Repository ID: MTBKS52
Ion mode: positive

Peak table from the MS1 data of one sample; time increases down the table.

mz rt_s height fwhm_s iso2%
651.106 257 5.2e1 4 -
945.675 257 2.5e1 4 -
1836.409 257 5.2e1 4 -
595.539 257 3.9e1 4 -
1211.317 257 3.4e1 3 97
529.050 257 2.9e1 6 -
1227.279 257 2.5e1 3 -
653.087 257 1.8e1 3 -
552.319 258 7.1e1 2 -
1245.276 258 6.2e1 3 -
1190.352 258 3.5e1 3 -
1060.509 258 3.1e1 3 -
594.146 258 4.1e1 6 -
633.130 258 3.9e1 4 -
647.098 258 2.0e1 4 -
435.232 259 2.0e1 4 -
186.963 259 2.4e1 2 -
666.215 260 2.8e1 3 -
112.018 261 2.2e1 4 -
158.006 261 2.4e1 4 -
113.967 262 5.7e1 6 -
608.970 262 4.1e1 5 -
608.955 262 3.9e1 3 -
665.097 263 2.9e1 3 -
147.049 263 2.6e1 4 -
105.036 263 3.8e1 2 -
1543.420 264 5.8e1 3 -
1382.383 264 4.4e1 2 -
1465.282 264 3.7e1 5 -
843.141 264 1.9e1 5 -
1574.428 265 2.8e1 2 -
809.198 265 2.0e1 4 -
819.203 265 7.0e1 2 -
628.686 265 4.8e1 3 -
841.145 265 3.8e1 3 -
1464.312 265 3.6e1 3 -
785.206 265 3.4e1 4 -
663.138 265 3.3e1 3 -
840.133 265 3.2e1 3 -
649.146 265 3.1e1 3 -
1927.450 265 2.8e1 2 -
652.137 265 2.3e1 3 -
1434.326 265 2.1e1 4 -
801.198 266 5.1e1 3 -
647.168 266 4.9e1 4 -
651.626 266 3.5e1 3 -
820.220 266 3.4e1 4 -
657.176 266 2.4e1 3 -
559.062 266 2.7e1 3 -
578.167 267 1.5e1 6 -
433.128 267 2.4e1 6 -
612.181 269 4.3e1 3 -
158.003 269 2.1e1 5 -
346.235 269 1.5e1 3 -
737.761 269 3.6e1 4 -
111.987 270 1.9e1 8 -
515.242 271 2.0e1 3 -
715.144 272 7.0e1 3 -
112.020 272 1.6e1 6 -
682.159 272 3.0e1 4 -
594.163 272 2.1e1 6 -
110.020 272 1.6e1 9 -
637.183 273 2.0e1 4 -
147.048 274 1.8e1 5 -
496.227 274 4.4e1 4 -
610.203 274 2.3e1 5 -
130.971 275 5.7e1 19 -
789.217 275 3.3e1 4 -
186.962 276 3.9e1 19 -
578.172 276 1.6e1 4 -
461.772 277 4.7e1 3 -
158.007 277 2.2e1 8 -
107.072 277 1.6e1 3 -
356.232 277 4.6e1 3 -
363.144 277 3.8e1 3 -
370.248 278 3.2e1 2 -
233.084 278 4.7e1 3 -
112.016 278 1.6e1 5 -
437.996 279 2.5e1 3 -
137.066 279 4.8e1 3 -
193.092 279 2.5e1 4 -
609.186 281 7.2e1 3 -
375.005 281 2.7e1 4 -
165.059 281 7.2e1 3 -
148.053 281 4.1e1 3 -
303.055 281 3.4e1 2 -
334.990 281 2.3e1 3 -
169.985 281 1.6e1 7 -
376.015 281 1.6e1 3 -
540.250 282 3.7e1 4 -
111.986 283 1.8e1 15 -
287.065 284 2.5e1 3 -
735.908 284 2.6e1 4 -
437.998 284 2.1e1 2 -
831.249 285 3.8e1 4 -
169.981 285 1.7e1 8 -
344.260 285 3.1e1 5 -
480.131 286 4.1e1 3 -
112.018 286 1.8e1 10 -
128.955 287 5.5e1 24 -
625.179 287 4.1e1 4 -
186.961 287 4.1e1 8 -
578.159 287 2.8e1 6 -
596.166 287 2.9e1 3 -
577.162 288 7.2e1 16 -
141.961 288 3.6e1 7 -
115.971 288 2.0e1 3 -
207.069 289 6.0e1 2 -
158.009 289 2.1e1 11 -
758.027 290 7.2e1 2 -
375.008 290 5.2e1 3 -
679.094 290 2.6e1 3 -
1137.540 290 1.7e1 3 -
855.147 291 5.6e1 3 -
833.221 291 3.5e1 3 -
812.678 291 3.1e1 4 -
828.169 291 2.5e1 3 -
1571.466 291 6.6e1 4 -
799.180 291 3.5e1 4 -
795.137 292 6.0e1 3 -
870.143 292 1.5e1 5 -
1511.440 292 7.2e1 3 -
1564.352 292 4.5e1 3 -
782.662 292 3.4e1 5 -
769.199 292 2.4e1 3 -
771.867 293 7.1e1 4 -
1594.358 293 5.4e1 4 71
793.209 293 5.4e1 2 -
413.074 293 5.3e1 4 -
797.668 293 5.2e1 5 -
211.136 293 2.2e1 5 -
786.195 293 1.7e1 3 -
413.066 293 4.5e1 4 -
648.080 293 3.7e1 4 -
479.118 293 1.7e1 3 -
649.094 294 3.5e1 4 -
787.213 294 2.0e1 3 -
777.374 294 1.7e1 5 -
625.179 294 4.8e1 3 -
463.135 295 3.5e1 4 -
851.260 296 2.9e1 3 -
464.138 296 2.2e1 3 -
207.068 296 6.7e1 3 -
225.078 297 2.6e1 4 -
366.201 297 1.7e1 4 -
579.175 297 7.2e1 3 -
803.247 297 1.9e1 3 -
115.967 297 1.6e1 9 -
495.143 298 3.4e1 5 -
355.126 298 4.7e1 4 -
169.980 298 1.5e1 6 -
743.201 299 2.0e1 3 -
700.196 300 5.9e1 3 -
158.007 300 2.8e1 18 -
596.179 300 2.7e1 8 -
130.971 300 5.9e1 19 -
624.286 300 3.6e1 8 -
141.963 301 3.5e1 14 -
546.129 301 2.4e1 3 -
819.742 301 1.7e1 3 -
510.233 301 6.9e1 4 -
438.112 301 6.0e1 4 -
493.143 301 3.9e1 6 -
189.097 301 3.6e1 4 -
209.160 301 2.7e1 4 -
820.066 301 1.9e1 3 -
642.220 302 5.2e1 4 -
738.112 302 4.3e1 4 -
331.083 303 3.2e1 3 -
111.989 303 1.6e1 7 -
655.196 303 6.1e1 4 -
589.194 304 2.8e1 3 -
689.224 304 2.3e1 4 -
510.135 305 2.3e1 3 -
110.020 305 1.6e1 16 -
163.065 306 2.7e1 2 -
127.045 306 2.7e1 3 -
351.076 306 2.3e1 4 -
317.038 307 6.8e1 4 -
479.122 307 2.7e1 4 -
177.059 307 2.3e1 3 -
838.411 307 3.7e1 4 -
795.146 307 2.9e1 4 -
794.110 308 2.7e1 4 -
594.284 308 4.1e1 9 -
788.214 308 3.3e1 3 -
112.019 309 2.5e1 16 -
158.005 309 1.8e1 7 -
186.963 309 3.8e1 19 -
824.133 310 2.3e1 4 -
433.121 312 6.2e1 3 -
477.290 312 3.9e1 3 -
111.983 312 2.1e1 6 -
786.222 313 1.9e1 4 -
357.141 313 2.8e1 3 -
341.146 313 2.2e1 2 -
786.213 313 2.2e1 4 -
209.161 314 5.5e1 4 -
401.159 314 3.9e1 6 -
191.145 314 2.7e1 4 -
105.035 314 2.2e1 3 -
169.985 314 1.7e1 11 -
761.273 315 3.8e1 4 -
263.982 315 2.6e1 3 -
123.050 315 2.2e1 3 -
891.186 316 6.1e1 4 -
858.198 316 3.1e1 4 -
149.036 317 4.0e1 4 -
773.234 317 2.7e1 4 -
593.072 317 1.7e1 5 -
112.015 317 1.6e1 4 -
525.133 317 4.0e1 4 -
509.133 317 1.7e1 5 -
1530.316 318 5.4e1 3 -
592.056 318 5.1e1 3 -
1040.177 318 4.8e1 4 -
633.091 318 3.4e1 5 -
1242.391 318 2.1e1 4 -
1033.300 318 2.1e1 3 -
757.198 318 5.3e1 3 -
592.065 318 5.0e1 5 -
522.251 318 3.7e1 4 -
330.082 318 3.5e1 4 -
1321.335 318 2.0e1 3 -
1017.265 318 1.8e1 4 -
1284.751 318 1.7e1 3 -
546.056 319 2.1e1 3 -
111.990 319 1.9e1 5 -
590.074 320 1.9e1 4 -
799.187 320 4.7e1 2 -
137.101 321 2.6e1 3 -
948.799 321 2.4e1 3 -
948.138 321 2.3e1 3 -
846.227 321 2.3e1 4 -
115.968 321 1.7e1 5 -
195.142 321 3.6e1 2 -
469.049 322 1.7e1 4 -
783.138 322 1.5e1 4 -
141.964 322 3.4e1 12 -
859.216 323 1.9e1 5 -
837.264 324 2.6e1 3 -
158.009 325 3.1e1 6 -
449.111 325 1.9e1 3 -
112.017 326 2.6e1 6 -
741.203 326 3.8e1 5 -
186.959 326 3.5e1 8 -
172.000 326 2.4e1 8 -
111.984 326 2.4e1 13 -
130.971 327 6.9e1 48 -
720.226 328 4.5e1 4 -
771.238 328 3.7e1 8 -
641.192 328 1.9e1 3 -
169.982 329 1.7e1 8 -
111.990 329 1.5e1 6 -
158.005 330 2.0e1 5 -
186.963 330 3.8e1 4 -
963.290 330 3.6e1 3 -
771.217 331 5.7e1 6 -
495.152 331 5.5e1 4 -
492.130 331 1.8e1 4 -
671.201 332 7.2e1 3 -
714.211 332 5.0e1 3 -
711.203 332 2.9e1 2 -
285.176 332 2.3e1 4 -
154.998 332 2.1e1 13 -
680.193 332 1.9e1 2 -
609.281 332 1.5e1 5 -
141.963 332 3.9e1 19 -
186.957 333 3.6e1 3 -
171.998 336 2.0e1 6 -
741.226 337 3.7e1 4 -
158.009 337 2.1e1 5 -
154.995 337 1.8e1 4 -
186.961 338 4.5e1 5 -
491.129 338 2.2e1 4 -
721.243 338 2.2e1 3 -
600.315 339 4.2e1 4 -
564.308 339 1.8e1 2 -
766.303 340 2.9e1 3 -
419.157 340 2.7e1 3 -
494.151 342 2.2e1 3 -
493.140 343 5.4e1 9 -
692.212 343 3.6e1 4 -
741.212 343 3.2e1 5 -
768.334 343 2.3e1 4 -
711.196 343 2.3e1 4 -
111.990 344 2.6e1 14 -
285.174 345 5.2e1 3 -
169.980 345 1.8e1 8 -
213.155 347 3.4e1 3 -
186.962 347 3.8e1 10 -
1429.174 347 2.7e1 3 -
271.198 349 2.5e1 4 -
158.006 349 2.3e1 8 -
130.014 349 1.6e1 12 -
1209.405 349 3.5e1 5 -
139.992 349 1.8e1 6 -
411.047 352 2.9e1 4 -
776.224 354 1.9e1 4 -
237.962 354 6.1e1 4 -
982.807 355 3.1e1 3 -
121.032 355 2.7e1 4 -
1310.311 355 2.7e1 3 -
115.966 355 1.9e1 6 -
689.216 356 3.2e1 3 -
111.986 356 2.4e1 11 -
367.109 357 3.5e1 4 -
687.204 359 3.4e1 4 -
741.209 359 3.1e1 4 -
745.208 359 2.5e1 5 -
186.962 359 4.5e1 29 -
685.178 359 2.0e1 3 -
211.138 360 2.4e1 3 -
115.969 360 2.2e1 4 -
141.963 361 4.1e1 20 -
469.122 362 4.8e1 3 -
776.234 363 2.1e1 5 -
158.005 363 2.1e1 4 -
775.219 364 6.6e1 4 -
659.208 364 7.3e1 4 -
660.201 365 3.0e1 3 -
158.009 368 2.6e1 4 -
169.986 368 1.7e1 7 -
211.137 369 2.8e1 7 -
817.242 369 1.9e1 6 -
285.170 372 1.6e1 4 -
158.008 373 2.0e1 4 -
342.317 374 4.7e1 2 -
659.206 374 2.2e1 3 -
227.029 374 3.4e1 4 -
115.080 374 2.0e1 4 -
169.987 375 2.0e1 5 -
111.985 375 2.6e1 18 -
182.980 375 1.7e1 11 -
128.955 376 6.3e1 64 -
169.982 376 2.2e1 9 -
509.149 377 1.6e1 4 -
114.970 378 1.8e1 4 -
430.137 379 7.0e1 3 -
179.149 379 4.0e1 3 -
714.298 380 6.9e1 4 -
613.167 380 3.1e1 3 -
158.008 383 2.9e1 6 -
113.967 384 6.8e1 114 -
281.230 384 4.9e1 3 -
677.255 384 2.1e1 3 -
600.342 385 2.7e1 3 -
801.227 385 1.8e1 3 -
255.218 385 5.1e1 5 -
169.979 386 1.7e1 5 -
158.007 387 1.8e1 6 -
731.217 388 1.7e1 3 -
166.088 388 6.1e1 4 -
419.105 388 5.7e1 3 -
141.964 389 3.9e1 25 -
115.969 390 2.2e1 5 -
186.964 391 4.4e1 5 -
597.303 391 2.2e1 4 -
115.966 392 2.2e1 6 -
110.020 393 2.2e1 56 -
154.994 393 2.2e1 9 -
172.001 394 1.7e1 13 -
513.311 397 2.3e1 3 -
765.412 397 1.7e1 3 -
315.236 397 4.9e1 3 -
800.305 397 4.2e1 5 -
301.262 398 3.2e1 4 -
158.007 401 2.4e1 8 -
171.995 401 1.5e1 6 -
110.022 402 2.1e1 9 -
112.018 402 3.5e1 45 -
145.934 402 1.6e1 13 -
184.986 403 1.6e1 7 -
169.982 407 2.0e1 10 -
159.969 407 1.8e1 17 -
171.999 407 1.7e1 4 -
139.991 408 1.8e1 9 -
115.966 409 1.9e1 4 -
186.963 409 4.8e1 16 -
141.965 412 4.0e1 24 -
158.006 412 2.3e1 6 -
154.994 414 2.3e1 11 -
112.966 416 1.6e1 6 -
115.966 418 2.1e1 9 -
356.101 418 1.6e1 4 -
139.992 418 1.5e1 10 -
172.000 419 1.7e1 9 -
111.988 419 2.0e1 8 -
186.963 420 5.3e1 19 -
158.005 420 2.1e1 6 -
497.152 421 6.3e1 3 -
182.982 421 1.9e1 7 -
557.168 421 3.8e1 4 -
112.962 422 1.6e1 8 -
130.016 423 1.5e1 8 -
110.019 423 2.5e1 19 -
714.077 425 4.6e1 3 -
330.082 425 3.7e1 4 -
100.511 427 1.7e1 11 -
143.959 427 1.6e1 3 -
